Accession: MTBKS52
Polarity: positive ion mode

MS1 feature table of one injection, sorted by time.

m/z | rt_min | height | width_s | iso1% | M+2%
640.278 | 3.97 | 5.4e1 | 3 | - | -
758.222 | 3.97 | 4.5e1 | 3 | - | -
461.268 | 3.97 | 3.4e1 | 3 | - | -
365.143 | 3.97 | 3.1e1 | 3 | - | -
141.967 | 3.98 | 2.6e1 | 4 | - | -
158.007 | 3.99 | 2.3e1 | 10 | - | -
292.182 | 3.99 | 2.2e1 | 3 | - | -
434.007 | 4.00 | 2.8e1 | 3 | - | -
765.869 | 4.00 | 2.1e1 | 3 | 74 | -
360.216 | 4.00 | 1.9e1 | 2 | - | -
435.981 | 4.01 | 5.8e1 | 3 | - | -
632.969 | 4.01 | 1.8e1 | 3 | - | -
394.198 | 4.01 | 1.7e1 | 3 | - | -
128.954 | 4.02 | 3.3e1 | 7 | - | -
263.145 | 4.02 | 2.7e1 | 6 | - | -
353.056 | 4.03 | 5.8e1 | 5 | - | -
442.136 | 4.03 | 4.8e1 | 2 | - | -
654.313 | 4.03 | 3.0e1 | 3 | - | -
127.079 | 4.03 | 2.9e1 | 3 | - | -
619.077 | 4.05 | 5.0e1 | 4 | - | -
416.242 | 4.05 | 3.7e1 | 5 | - | -
708.062 | 4.05 | 2.1e1 | 4 | - | -
587.138 | 4.06 | 6.7e1 | 6 | - | -
566.853 | 4.06 | 6.3e1 | 3 | - | -
592.118 | 4.06 | 5.5e1 | 3 | 50 | -
1746.382 | 4.06 | 4.7e1 | 3 | 124 | -
591.615 | 4.06 | 4.5e1 | 4 | - | -
1977.043 | 4.06 | 4.1e1 | 2 | - | -
310.038 | 4.06 | 2.2e1 | 4 | - | -
587.147 | 4.07 | 5.9e1 | 11 | - | -
433.119 | 4.07 | 3.2e1 | 6 | - | -
451.129 | 4.07 | 2.3e1 | 4 | - | -
1520.287 | 4.08 | 3.6e1 | 2 | 111 | -
1151.297 | 4.08 | 3.3e1 | 5 | - | -
434.023 | 4.08 | 4.5e1 | 5 | - | -
293.069 | 4.09 | 2.4e1 | 5 | - | -
612.169 | 4.10 | 7.1e1 | 5 | - | -
431.251 | 4.10 | 2.1e1 | 5 | - | -
322.185 | 4.12 | 5.6e1 | 4 | - | -
610.272 | 4.12 | 5.5e1 | 4 | - | -
465.115 | 4.12 | 2.7e1 | 4 | - | -
840.099 | 4.12 | 2.2e1 | 3 | - | -
151.044 | 4.13 | 6.9e1 | 3 | - | -
447.094 | 4.13 | 5.0e1 | 2 | - | -
481.100 | 4.13 | 4.2e1 | 3 | - | -
169.055 | 4.13 | 2.1e1 | 3 | - | -
141.965 | 4.14 | 2.6e1 | 6 | - | -
159.104 | 4.14 | 2.3e1 | 3 | - | -
691.321 | 4.14 | 3.0e1 | 2 | - | -
591.615 | 4.15 | 3.3e1 | 4 | - | -
1153.293 | 4.15 | 2.2e1 | 3 | - | -
589.287 | 4.15 | 2.2e1 | 4 | - | -
956.145 | 4.15 | 2.0e1 | 5 | - | -
618.071 | 4.16 | 6.3e1 | 5 | - | -
619.080 | 4.16 | 5.7e1 | 4 | - | -
445.117 | 4.16 | 3.6e1 | 3 | - | -
588.155 | 4.16 | 2.2e1 | 5 | - | -
1182.224 | 4.17 | 6.3e1 | 3 | 115 | -
597.172 | 4.17 | 5.5e1 | 4 | - | -
664.074 | 4.17 | 4.7e1 | 4 | - | -
1185.238 | 4.17 | 3.9e1 | 3 | - | -
610.263 | 4.17 | 3.9e1 | 3 | - | -
603.114 | 4.17 | 3.5e1 | 5 | - | -
1747.414 | 4.17 | 2.5e1 | 2 | - | -
594.147 | 4.17 | 2.2e1 | 5 | - | -
1159.333 | 4.17 | 2.0e1 | 4 | - | -
592.111 | 4.18 | 5.3e1 | 4 | - | -
551.144 | 4.18 | 5.2e1 | 3 | - | -
409.207 | 4.20 | 2.0e1 | 3 | - | -
1212.264 | 4.21 | 1.9e1 | 4 | - | -
330.241 | 4.23 | 3.7e1 | 2 | - | -
128.956 | 4.24 | 3.8e1 | 12 | - | -
141.963 | 4.24 | 3.5e1 | 15 | - | -
332.122 | 4.25 | 4.1e1 | 2 | - | -
168.073 | 4.26 | 2.7e1 | 3 | - | -
1228.281 | 4.28 | 1.7e1 | 2 | - | -
633.134 | 4.29 | 3.6e1 | 5 | - | -
1212.318 | 4.29 | 2.9e1 | 4 | - | -
529.052 | 4.29 | 2.8e1 | 4 | - | -
552.321 | 4.30 | 7.3e1 | 3 | - | -
533.173 | 4.30 | 2.7e1 | 4 | - | -
617.153 | 4.30 | 6.9e1 | 5 | - | -
618.149 | 4.30 | 2.2e1 | 4 | - | -
279.178 | 4.32 | 5.1e1 | 2 | - | -
158.009 | 4.34 | 2.2e1 | 10 | - | -
593.156 | 4.35 | 4.8e1 | 5 | - | -
609.290 | 4.35 | 3.7e1 | 3 | 72 | -
742.220 | 4.35 | 3.3e1 | 3 | - | -
158.006 | 4.35 | 2.1e1 | 13 | - | -
186.962 | 4.36 | 2.7e1 | 8 | - | -
536.242 | 4.37 | 4.2e1 | 4 | - | -
179.075 | 4.38 | 6.4e1 | 3 | - | -
518.227 | 4.38 | 3.8e1 | 4 | - | -
567.176 | 4.38 | 3.4e1 | 7 | - | -
773.200 | 4.38 | 2.2e1 | 3 | - | -
810.123 | 4.39 | 7.4e1 | 3 | - | -
406.061 | 4.39 | 3.8e1 | 3 | - | -
795.173 | 4.39 | 3.5e1 | 2 | - | -
755.191 | 4.40 | 6.6e1 | 2 | - | -
316.233 | 4.40 | 1.8e1 | 3 | - | -
